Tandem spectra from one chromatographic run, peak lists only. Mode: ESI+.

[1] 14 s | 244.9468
strong (>30%): 221.9306
medium (5-30%): 244.9463 111.0894 216.8905 222.9317 136.9046 175.9441

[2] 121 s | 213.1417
strong (>30%): 149.9405 131.9298 172.9565 213.1418
medium (5-30%): 90.9032 145.0428 148.9688 129.0478 130.9581 195.1311 171.9846 163.9561
weak (<5%): 167.9510 121.9578 197.1102 179.1000 131.0271 84.9600

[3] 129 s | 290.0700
strong (>30%): 267.0581 265.0416
medium (5-30%): 226.9223 163.0189 84.9597 272.2564 166.9708 139.9220

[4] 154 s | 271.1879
strong (>30%): 271.1880
medium (5-30%): 62.0604 254.2474
weak (<5%): 57.0703 230.2479 77.9002 71.0861 67.9208

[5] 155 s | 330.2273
strong (>30%): 171.0140
medium (5-30%): 239.1129 153.0035 155.0189 307.2116 194.0296 223.1177 262.1291 221.1024 137.0084 172.0145
weak (<5%): 185.0293 178.0349 266.8736 246.1346 103.0389 162.0406 289.8893

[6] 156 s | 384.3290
strong (>30%): 384.3292
medium (5-30%): 92.0527
weak (<5%): 80.9482 86.1047 71.0855

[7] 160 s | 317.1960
strong (>30%): 185.0297 317.1961
medium (5-30%): 171.0140 167.0192 169.0352 153.0033 155.0192
weak (<5%): 186.0299 156.0934 270.8603 293.8757 252.8482 183.0504 194.0294 233.1007 301.7558 54.9763

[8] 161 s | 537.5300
strong (>30%): 282.2786
medium (5-30%): 281.2941 299.3044
weak (<5%): 283.2816 537.5336 371.1626 119.9150 89.0597 519.5927 513.6092 500.5079 127.8733 417.9198 381.8898 52.0540

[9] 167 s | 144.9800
strong (>30%): 121.9661
medium (5-30%): 103.9555 62.9295 144.9821
weak (<5%): 131.9617 135.9818 122.9697

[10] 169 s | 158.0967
strong (>30%): 158.0965 135.9818
medium (5-30%): 121.9662 102.0913 144.9818 62.9296
weak (<5%): 90.9769 57.0703 117.9595 103.9554 149.9977 72.0446 76.9333 100.0757 139.0692 76.9285 114.0554 122.9349

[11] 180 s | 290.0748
strong (>30%): 267.0586 290.0747
medium (5-30%): 265.0431 150.9933 153.9467 163.0179 125.9974 136.8751 109.9961 55.0082

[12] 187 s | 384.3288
strong (>30%): 384.3300
medium (5-30%): 92.0527
weak (<5%): 338.3414 369.3535 70.0548 55.9764

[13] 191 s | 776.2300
strong (>30%): 355.0701 299.0614 91.0575 73.0472 285.0096 359.0291 223.0639 225.0431 167.0554
medium (5-30%): 114.0733 371.1016 429.0898 149.0448 281.0502 300.0615 356.0710 268.9780 297.0822

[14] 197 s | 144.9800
strong (>30%): 121.9662
medium (5-30%): 103.9556 62.9295 144.9822
weak (<5%): 131.9617 135.9818 122.9699 80.9395

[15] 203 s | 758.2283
strong (>30%): 299.0614 91.0574 73.0471 359.0284 167.0554
medium (5-30%): 239.0948 225.0432 281.0512 149.0442 114.0729 355.0720 344.9774 221.0844 415.0313 59.0497 300.0618 56.9530
weak (<5%): 58.0507

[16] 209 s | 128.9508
strong (>30%): 88.0758
medium (5-30%): 86.0066 109.0224 111.9684 77.0014
weak (<5%): 98.0139 70.0655 93.0139 95.0117 65.9845 71.8911 65.9380

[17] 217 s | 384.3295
strong (>30%): 384.3296
medium (5-30%): 92.0528
weak (<5%): 169.8319 134.0546 97.8525

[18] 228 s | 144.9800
strong (>30%): 121.9662
medium (5-30%): 103.9557 62.9295 144.9823
weak (<5%): 131.9618 135.9819 122.9697

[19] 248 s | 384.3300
strong (>30%): 384.3291
medium (5-30%): 92.0526
weak (<5%): 74.0423 193.8046 156.1507 66.0464

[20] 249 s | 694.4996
strong (>30%): 495.2666 439.2040 551.3271 607.3890 383.1406 663.4526 57.0704
medium (5-30%): 327.0768 357.7360 204.8890 55.9683

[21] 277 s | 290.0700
strong (>30%): 267.0583 290.0738
medium (5-30%): 265.0435 163.0178 125.9977 150.9929 149.0141 166.9699 151.1231
weak (<5%): 222.0011 267.0305 288.0592 244.9041 268.0611 121.0629 51.0079

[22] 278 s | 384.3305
strong (>30%): 384.3298
medium (5-30%): 92.0526
weak (<5%): 96.9571 103.9237 75.9129 51.9964

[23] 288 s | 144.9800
strong (>30%): 121.9661
medium (5-30%): 103.9555 62.9294 144.9821
weak (<5%): 131.9616 135.9818 122.9696

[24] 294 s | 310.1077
strong (>30%): 310.1068 238.0858
medium (5-30%): 282.0765
weak (<5%): 79.9321

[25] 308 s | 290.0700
strong (>30%): 267.0582 290.0742 265.0426
medium (5-30%): 125.9975 166.9699 163.0180 244.9036 150.9924 267.9204
weak (<5%): 139.9224 281.0725 149.0140 222.0012 121.9115 288.0594 151.1228

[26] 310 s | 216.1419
strong (>30%): 151.9406 216.1418 133.9302 174.9565
medium (5-30%): 80.9480 92.0526 176.1465 133.0758 165.9558 116.9722 169.9513
weak (<5%): 90.9766 193.0038 152.9391 194.0181 92.8998 192.9672 73.9051

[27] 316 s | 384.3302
strong (>30%): 384.3291
medium (5-30%): 92.0527
weak (<5%): 152.0163 61.0582

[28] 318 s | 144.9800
strong (>30%): 121.9661
medium (5-30%): 103.9555 62.9295 144.9821
weak (<5%): 131.9616 135.9819 122.9697

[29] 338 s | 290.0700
strong (>30%): 267.0583 290.0741
medium (5-30%): 265.0424 244.9050 125.9977 163.0178 166.9698 267.9191 268.0633 151.1230 150.9928
weak (<5%): 149.0139 288.0591 267.0849 202.8928 144.9814 121.9660 139.9231

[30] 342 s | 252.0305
strong (>30%): 229.0146 252.0302
medium (5-30%): 230.0104 196.0602 224.0926 151.0611
weak (<5%): 193.0717 115.9639 192.0770 211.0980 193.1097 243.0307

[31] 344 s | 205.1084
strong (>30%): 113.9637 163.0978 205.1091 154.9902
medium (5-30%): 131.9742 164.0816 123.0553 72.9374 188.0814 122.0713 162.1028 177.1138
weak (<5%): 121.0759 164.0935 136.0866 146.0711 127.9791 160.0873

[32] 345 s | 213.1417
strong (>30%): 149.9403 131.9297 172.9563 213.1437
medium (5-30%): 130.9328 148.9434 145.0427 90.9032 171.9595 129.0478 195.1311 173.0821 89.9063 163.9559 197.1101 172.0869
weak (<5%): 167.9508 190.9888

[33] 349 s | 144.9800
strong (>30%): 121.9661
medium (5-30%): 103.9555 62.9295 144.9821
weak (<5%): 131.9616 135.9817 122.9696

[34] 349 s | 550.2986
strong (>30%): 90.9767 158.9641 226.9517
medium (5-30%): 64.9777 82.9451 218.9206
weak (<5%): 80.9481 148.1265 143.9087 200.9512 75.9434

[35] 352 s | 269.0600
strong (>30%): 228.0309 121.9662 269.0576 205.0155
medium (5-30%): 246.0426 144.9823 227.0356 229.0342 204.0194 103.9554 62.9287 162.9927 206.0182 145.9773
weak (<5%): 226.2524 69.0694 256.0359 60.0440

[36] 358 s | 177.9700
strong (>30%): 155.9747 104.9551 111.9683 140.9512 70.9421 102.9482
medium (5-30%): 63.9290 96.9377 84.9377 142.9668 112.9667 137.9640 132.9586 129.9790 88.9525 125.9641 114.9481 128.9510

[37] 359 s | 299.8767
strong (>30%): 253.8802 197.8908 276.8958 208.8834 236.8778 235.8696 215.9017 254.8888
medium (5-30%): 180.8880 225.8865 207.8739 220.9072 259.8945 258.8870 226.8936 277.9034 276.8663 118.9424

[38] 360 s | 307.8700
strong (>30%): 262.8823 244.8715 200.8821
medium (5-30%): 141.9586 285.8990 158.9615 178.8663 258.8769 260.8844 182.8726 159.9697 118.9429 302.8665 267.8876 113.9638 223.8981 72.9375 261.8861

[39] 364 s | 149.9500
strong (>30%): 87.0041 110.0200 113.9636
medium (5-30%): 77.9989 131.9742 86.0064 105.9629 109.9586 107.9597 94.0119 109.0223 111.9683 96.0093
weak (<5%): 98.0134 67.9352 67.9246 108.9610 140.9510

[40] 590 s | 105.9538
strong (>30%): 64.9277
medium (5-30%): 64.9551
weak (<5%): 83.0130 74.0080 97.0076 71.9295 80.9096 70.9954

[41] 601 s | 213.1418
strong (>30%): 149.9406 131.9299 172.9565 213.1420
medium (5-30%): 90.9033 145.0428 129.0479 148.9689 195.1314 130.9583 163.9564
weak (<5%): 171.9848 167.9512 197.1108 179.0999 131.0274 121.9579 141.0006

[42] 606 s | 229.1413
strong (>30%): 229.1412
medium (5-30%): 211.1270
weak (<5%): 187.9999

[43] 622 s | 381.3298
strong (>30%): 381.3298
medium (5-30%): 145.0430 129.0480 363.3185
weak (<5%): 197.0393 347.2895 308.7916 349.0722 245.2149 219.0283 79.8778

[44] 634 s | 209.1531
strong (>30%): 117.9596
medium (5-30%): 135.9702 158.9863 209.1540 185.9970 167.9866
weak (<5%): 126.9588 118.9678 144.9701 118.9601 140.9754 84.9599 167.0924 131.9751 127.9542 127.9793 141.9834 150.1021

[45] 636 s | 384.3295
strong (>30%): 384.3294
medium (5-30%): 92.0525
weak (<5%): 301.1396 140.0277 339.1939 374.3795 319.1540 96.0285 313.9774

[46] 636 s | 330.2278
strong (>30%): 171.0140 239.1128 153.0033
medium (5-30%): 307.2116 155.0193 194.0300 223.1181 221.1026 246.1344 172.0139 137.0091
weak (<5%): 103.0392 262.1299 178.0356 185.0303 266.8737 284.8859 162.0410

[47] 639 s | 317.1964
strong (>30%): 185.0298 317.1964
medium (5-30%): 171.0140 167.0191 169.0349
weak (<5%): 153.0036 270.8589 252.8480 186.0296 276.0989 95.0857

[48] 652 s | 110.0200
strong (>30%): 87.0042
medium (5-30%): 110.0201 77.9990 69.0451 94.0119
weak (<5%): 96.0095 99.0132 88.0043 86.0064 82.0652 68.0498 72.9374 90.9476 83.0607 97.0095 85.0068

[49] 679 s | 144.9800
strong (>30%): 121.9661
medium (5-30%): 103.9556 62.9295 144.9821
weak (<5%): 131.9617 135.9817 122.9698

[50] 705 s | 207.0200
strong (>30%): 115.9642
medium (5-30%): 156.9909 133.9747 184.0016 165.9909 207.0177 165.1137
weak (<5%): 116.9726 84.9599 129.9798 116.0529 138.9803

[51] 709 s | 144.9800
strong (>30%): 121.9662
medium (5-30%): 103.9556 62.9295 144.9822
weak (<5%): 131.9617 135.9819 122.9699

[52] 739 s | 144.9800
strong (>30%): 121.9662
medium (5-30%): 103.9556 62.9295 144.9821
weak (<5%): 131.9617 135.9818 122.9697

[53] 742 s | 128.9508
strong (>30%): 88.0758
medium (5-30%): 86.0064 109.0223 111.9684
weak (<5%): 77.0015 70.0655 60.0447 70.0035 87.0554

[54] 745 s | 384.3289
strong (>30%): 384.3297
medium (5-30%): 92.0526
weak (<5%): 252.1194 351.8189 303.6991 81.0448 121.8662

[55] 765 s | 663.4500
strong (>30%): 495.2660 439.2034 551.3271 383.1400
medium (5-30%): 327.0786 57.0703 607.3911 496.2737 552.3351 608.3892 625.8442
weak (<5%): 589.6609 157.0753 300.2398 130.0593 62.0726

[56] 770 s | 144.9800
strong (>30%): 121.9662
medium (5-30%): 103.9556 62.9295 144.9822
weak (<5%): 131.9617 135.9818 122.9698

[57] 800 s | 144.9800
strong (>30%): 121.9662
medium (5-30%): 103.9556 62.9295 144.9822
weak (<5%): 131.9617 135.9818 122.9696

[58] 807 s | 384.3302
strong (>30%): 384.3292
medium (5-30%): 92.0528
weak (<5%): 159.1664 159.0708 160.0052

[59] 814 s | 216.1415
strong (>30%): 151.9407 216.1416 133.9302 174.9566 80.9480
medium (5-30%): 176.1465 133.0757 193.0025 92.0524 169.9512
weak (<5%): 165.9562 90.9764 92.9042 120.0089 119.0055 194.0175 148.9765

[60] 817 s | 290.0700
strong (>30%): 267.0589 290.0743
medium (5-30%): 265.0424 125.9974 163.0179 244.9037 166.9694 267.9203 151.1232 139.9222 268.0611 150.9933 149.0135 288.0594
weak (<5%): 281.0740 202.8938 144.9820 162.9384

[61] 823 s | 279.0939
strong (>30%): 279.0931
medium (5-30%): 219.0573 201.0457 238.1082
weak (<5%): 178.0972 233.1334 220.1077 261.1654 92.0329 194.0918 92.0267 191.9639 149.0232 220.0859 84.9393 252.1268 72.9481

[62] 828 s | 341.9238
strong (>30%): 295.8914 235.8705 318.9076
medium (5-30%): 191.8808 277.8811 207.8756 209.8918 258.8863 225.8865 300.8957 219.8757 51.9406 294.8950 214.8978 253.8816 236.8738 296.8912 267.8969

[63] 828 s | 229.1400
strong (>30%): 211.1262 207.0015
medium (5-30%): 207.0191 229.1391 212.1290 164.9911 206.0056 179.0067 153.1387
weak (<5%): 205.0036 206.0196 188.9907 141.0658 148.0868 216.9979 188.1178 189.0081 221.0171

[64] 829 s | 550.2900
strong (>30%): 90.9767 158.9643 226.9518
medium (5-30%): 82.9449 218.9198 64.9779 80.9480
weak (<5%): 277.9114 365.0266 407.4173 180.9348 288.0481 515.1699 281.9809 328.2015

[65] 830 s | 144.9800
strong (>30%): 121.9662 62.9295
medium (5-30%): 103.9556 144.9822
weak (<5%): 131.9617 135.9818 80.9395

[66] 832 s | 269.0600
strong (>30%): 228.0309 121.9661 269.0574 205.0153
medium (5-30%): 246.0422 144.9822 227.0359 103.9554 229.0346 162.9927 62.9294 204.0192 145.9770
weak (<5%): 226.2532 206.0185 256.0359 191.0244 123.9644

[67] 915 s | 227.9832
strong (>30%): 163.9402 203.9386 186.9565
medium (5-30%): 146.9613 128.9509 208.9434 105.9345 181.9509 200.9189 80.9805 69.0352 181.7785 81.0693 52.0504 52.9830

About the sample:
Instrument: Q Exactive
Method: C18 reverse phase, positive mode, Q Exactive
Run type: blank
Title: ONR Primary - plasma
Tags: sleep, GNPS, plasma, metabolomics
Repository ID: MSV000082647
